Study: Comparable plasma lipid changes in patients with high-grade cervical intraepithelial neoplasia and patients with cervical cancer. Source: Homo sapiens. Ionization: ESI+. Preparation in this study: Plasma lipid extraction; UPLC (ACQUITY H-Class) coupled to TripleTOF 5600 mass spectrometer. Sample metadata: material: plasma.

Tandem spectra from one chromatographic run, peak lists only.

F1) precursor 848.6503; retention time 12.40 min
{"masses": [184.065, 848.648, 848.656], "heights": [53, 1000, 842]}

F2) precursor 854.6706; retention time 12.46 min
{"masses": [796.578, 796.598, 796.614, 796.622, 796.638, 854.664, 854.672], "heights": [273, 551, 829, 770, 711, 893, 1000]}

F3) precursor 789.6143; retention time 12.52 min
{"masses": [358.339, 379.070, 406.286, 620.818, 693.523, 701.894, 702.527, 706.521, 729.829, 737.141, 745.856, 759.297, 767.398, 768.286, 789.603, 789.611, 789.623], "heights": [37, 37, 37, 37, 37, 37, 37, 37, 37, 37, 37, 37, 37, 37, 654, 654, 1000]}

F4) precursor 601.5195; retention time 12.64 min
{"masses": [601.412, 601.426, 601.436, 601.443, 601.457, 601.464, 601.477, 601.491, 601.502, 601.509, 601.523, 601.529, 601.536, 601.599, 601.845, 601.932], "heights": [87, 310, 489, 223, 266, 223, 542, 319, 585, 1000, 769, 542, 402, 44, 44, 135]}

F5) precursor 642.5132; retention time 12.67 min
{"masses": [59.068, 553.885, 555.056, 583.270, 584.349, 642.521], "heights": [25, 25, 25, 25, 25, 1000]}

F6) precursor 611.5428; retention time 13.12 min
{"masses": [611.166, 611.173, 611.183, 611.347, 611.445, 611.466, 611.518, 611.525, 611.532, 611.543, 611.574], "heights": [155, 94, 339, 61, 61, 94, 439, 563, 1000, 751, 155]}

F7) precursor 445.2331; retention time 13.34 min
{"masses": [59.059, 59.066, 341.016, 428.387, 429.072, 445.227, 445.233], "heights": [111, 146, 111, 71, 71, 857, 1000]}

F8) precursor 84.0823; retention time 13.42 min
{"masses": [83.973, 84.023, 84.043, 84.059, 84.080, 84.083, 84.088], "heights": [42, 42, 88, 172, 791, 1000, 305]}

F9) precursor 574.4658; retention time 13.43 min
{"masses": [59.062, 59.067, 279.172, 469.957, 557.421, 574.462], "heights": [296, 247, 49, 49, 97, 1000]}

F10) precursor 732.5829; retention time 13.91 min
{"masses": [591.543, 591.574, 732.575, 732.582, 732.590], "heights": [96, 196, 1000, 952, 957]}

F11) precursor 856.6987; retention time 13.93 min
{"masses": [813.652, 813.688, 856.693, 856.706], "heights": [230, 174, 1000, 876]}

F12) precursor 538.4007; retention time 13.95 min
{"masses": [282.049, 521.117, 521.127, 521.143, 536.724, 538.404], "heights": [131, 131, 203, 203, 137, 1000]}

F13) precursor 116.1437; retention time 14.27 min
{"masses": [74.098, 116.144], "heights": [94, 1000]}

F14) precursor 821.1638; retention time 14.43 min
{"masses": [818.603, 819.097, 821.152, 821.164], "heights": [81, 85, 667, 1000]}

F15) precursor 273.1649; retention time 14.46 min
{"masses": [59.062, 161.055, 167.099, 171.108, 172.059, 191.093, 213.145, 215.005, 273.161, 273.168], "heights": [54, 54, 54, 54, 54, 54, 54, 109, 554, 1000]}

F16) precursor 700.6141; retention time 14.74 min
{"masses": [369.340, 370.348, 370.359, 370.364, 371.347, 371.360, 665.583, 700.621], "heights": [333, 911, 496, 496, 415, 577, 333, 1000]}

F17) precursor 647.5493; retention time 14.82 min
{"masses": [647.375, 647.425, 647.432, 647.457, 647.482, 647.511, 647.533, 647.540, 647.547, 647.558, 647.565, 647.572, 647.583, 647.601, 647.615], "heights": [53, 82, 82, 135, 162, 138, 358, 1000, 759, 764, 849, 740, 591, 249, 117]}

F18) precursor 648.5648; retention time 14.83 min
{"masses": [630.618, 648.573], "heights": [167, 1000]}

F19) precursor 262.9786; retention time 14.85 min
{"masses": [104.991, 104.998, 113.057, 132.140, 262.976, 262.980], "heights": [314, 160, 103, 160, 1000, 737]}

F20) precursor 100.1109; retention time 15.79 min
{"masses": [55.054, 55.058, 58.068, 65.922, 70.062, 83.085, 83.093, 85.093, 100.109, 100.112], "heights": [57, 57, 28, 28, 28, 88, 57, 57, 638, 1000]}

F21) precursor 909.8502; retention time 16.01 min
{"masses": [909.619, 909.631, 909.640, 909.648, 909.683, 909.755, 909.785, 909.802, 909.827, 909.844, 909.857, 909.874, 909.883, 909.900, 909.908], "heights": [157, 157, 195, 353, 157, 157, 234, 199, 276, 1000, 594, 356, 356, 314, 157]}

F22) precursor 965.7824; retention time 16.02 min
{"masses": [965.704, 965.717, 965.735, 965.743, 965.752, 965.770, 965.778, 965.796, 965.809, 965.818, 965.827, 965.844, 965.862, 965.884, 965.893, 965.910], "heights": [295, 418, 467, 639, 639, 721, 688, 1000, 983, 729, 779, 951, 877, 385, 361, 295]}

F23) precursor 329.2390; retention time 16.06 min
{"masses": [98.984, 174.989, 176.990, 250.999, 253.000, 312.218, 312.263, 329.238], "heights": [500, 402, 598, 304, 500, 196, 196, 1000]}

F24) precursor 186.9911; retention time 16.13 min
{"masses": [83.089, 104.991, 127.952, 127.957, 145.095, 145.100, 169.959, 169.964, 169.968, 186.991, 186.995], "heights": [98, 152, 201, 250, 201, 201, 201, 750, 1000, 799, 799]}

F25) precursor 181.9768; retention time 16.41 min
{"masses": [121.956, 139.962, 139.967, 139.972, 163.965, 163.971, 163.976, 164.993, 181.978], "heights": [182, 89, 316, 271, 453, 271, 138, 89, 1000]}

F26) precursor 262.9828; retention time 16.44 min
{"masses": [104.989, 113.060, 180.975, 245.235, 262.980], "heights": [263, 103, 103, 103, 1000]}

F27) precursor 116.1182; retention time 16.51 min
{"masses": [72.081, 74.098], "heights": [44, 1000]}

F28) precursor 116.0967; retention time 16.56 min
{"masses": [72.084, 74.098, 88.115], "heights": [49, 1000, 23]}

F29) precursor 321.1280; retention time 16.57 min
{"masses": [59.062, 160.070, 238.176, 262.969], "heights": [500, 1000, 1000, 1000]}

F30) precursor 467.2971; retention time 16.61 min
{"masses": [409.233, 467.293, 467.302], "heights": [179, 911, 1000]}

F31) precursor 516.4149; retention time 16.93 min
{"masses": [458.293, 458.308, 458.318, 516.411], "heights": [592, 1000, 592, 837]}

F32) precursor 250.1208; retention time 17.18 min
{"masses": [107.969, 191.019, 232.073, 250.118, 250.123], "heights": [163, 122, 122, 1000, 449]}

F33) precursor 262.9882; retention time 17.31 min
{"masses": [104.989, 113.059, 262.985], "heights": [115, 115, 1000]}

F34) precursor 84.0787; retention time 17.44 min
{"masses": [83.876, 84.044, 84.054, 84.075, 84.079, 84.087], "heights": [45, 95, 186, 146, 1000, 754]}

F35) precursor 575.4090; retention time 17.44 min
{"masses": [59.066, 575.404, 575.411], "heights": [303, 1000, 1000]}

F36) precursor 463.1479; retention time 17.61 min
{"masses": [430.085, 446.113, 446.119, 446.128, 463.148, 463.154], "heights": [314, 526, 686, 634, 1000, 577]}

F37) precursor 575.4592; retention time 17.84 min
{"masses": [493.245, 493.258, 575.452, 575.459], "heights": [328, 394, 721, 1000]}

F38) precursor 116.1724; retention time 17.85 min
{"masses": [72.082, 74.098], "heights": [42, 1000]}

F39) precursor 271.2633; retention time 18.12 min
{"masses": [57.073, 59.059, 128.961, 271.261, 271.265], "heights": [54, 54, 54, 777, 1000]}

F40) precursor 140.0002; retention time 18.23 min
{"masses": [53.002, 55.003, 59.064, 97.001, 98.078, 98.970, 98.973, 98.976, 99.091, 140.001], "heights": [54, 54, 54, 54, 54, 332, 386, 1000, 168, 386]}

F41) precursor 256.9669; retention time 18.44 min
{"masses": [173.132, 240.140, 240.155, 256.964, 256.970], "heights": [164, 164, 229, 1000, 443]}

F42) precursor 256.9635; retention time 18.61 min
{"masses": [59.062, 173.126, 215.129, 240.142, 240.155, 256.961], "heights": [179, 268, 179, 179, 357, 1000]}

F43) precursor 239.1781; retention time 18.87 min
{"masses": [89.059, 89.065, 133.084, 163.073, 177.117, 194.921, 197.087, 226.797, 239.175, 239.180], "heights": [385, 596, 596, 385, 385, 385, 385, 192, 596, 1000]}

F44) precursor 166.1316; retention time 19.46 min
{"masses": [73.068, 81.004, 83.065, 83.998, 106.038, 106.963, 106.970, 107.046, 118.098, 124.046, 124.085, 125.022, 166.130, 166.134], "heights": [49, 49, 98, 49, 49, 49, 49, 49, 49, 49, 147, 98, 1000, 1000]}

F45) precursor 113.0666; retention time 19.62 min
{"masses": [55.017, 56.052, 56.058, 69.037, 71.065, 71.960, 84.079, 84.999, 85.018, 113.065], "heights": [244, 244, 244, 488, 244, 244, 244, 244, 244, 1000]}

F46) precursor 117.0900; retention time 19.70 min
{"masses": [54.985, 59.052, 59.059, 59.068, 72.045, 72.092, 74.095, 74.100, 75.100, 75.105, 98.969, 98.976, 117.094], "heights": [196, 196, 608, 608, 392, 196, 392, 608, 804, 392, 392, 1000, 196]}
